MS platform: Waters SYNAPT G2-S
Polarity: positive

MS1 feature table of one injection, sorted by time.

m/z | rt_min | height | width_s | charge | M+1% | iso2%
113.024 | 4.00 | 1.5e3 | 20 | - | - | -
151.076 | 4.00 | 1.5e3 | 29 | - | - | -
243.069 | 4.00 | 1.5e3 | 25 | - | - | -
217.103 | 4.00 | 1.2e3 | 62 | - | - | -
303.084 | 4.00 | 1.1e3 | 25 | - | - | -
174.013 | 4.00 | 1.0e3 | 66 | - | - | -
318.055 | 4.00 | 7.6e2 | 34 | - | - | -
631.194 | 4.06 | 4.3e3 | 20 | - | - | -
416.121 | 4.06 | 4.0e3 | 12 | - | - | -
152.062 | 4.06 | 3.6e3 | 20 | - | - | -
328.106 | 4.06 | 3.0e3 | 37 | - | - | -
423.124 | 4.06 | 2.3e3 | 62 | - | - | -
142.022 | 4.06 | 8.5e2 | 29 | - | - | -
235.131 | 4.06 | 6.3e2 | 32 | - | - | -
257.117 | 4.12 | 4.4e3 | 20 | - | - | -
319.151 | 4.12 | 3.3e3 | 16 | - | - | -
285.112 | 4.12 | 3.2e3 | 16 | - | - | -
229.053 | 4.12 | 2.6e3 | 16 | - | - | -
837.264 | 4.12 | 2.5e3 | 37 | 1 | 30 | -
116.062 | 4.12 | 2.5e3 | 29 | - | - | -
497.187 | 4.12 | 2.3e3 | 20 | - | - | -
269.118 | 4.12 | 2.2e3 | 16 | - | - | -
203.047 | 4.12 | 2.1e3 | 20 | - | - | -
326.196 | 4.12 | 2.1e3 | 20 | - | - | -
297.167 | 4.12 | 1.3e3 | 61 | - | - | -
245.026 | 4.12 | 1.1e3 | 49 | - | - | -
409.144 | 4.12 | 9.8e2 | 45 | - | - | -
453.139 | 4.12 | 9.0e2 | 24 | - | - | -
243.101 | 4.12 | 8.1e2 | 62 | - | - | -
457.107 | 4.20 | 3.6e3 | 54 | 1 | 31 | -
159.039 | 4.20 | 3.4e3 | 17 | - | - | -
433.080 | 4.20 | 2.9e3 | 29 | - | - | -
469.062 | 4.20 | 2.9e3 | 29 | - | - | -
337.161 | 4.20 | 2.7e3 | 29 | - | - | -
358.049 | 4.20 | 2.6e3 | 25 | - | - | -
358.222 | 4.20 | 2.0e3 | 17 | - | - | -
435.095 | 4.20 | 1.9e3 | 29 | - | - | -
402.039 | 4.20 | 1.6e3 | 25 | - | - | -
508.081 | 4.20 | 1.6e3 | 29 | - | - | -
471.058 | 4.20 | 1.3e3 | 25 | - | - | -
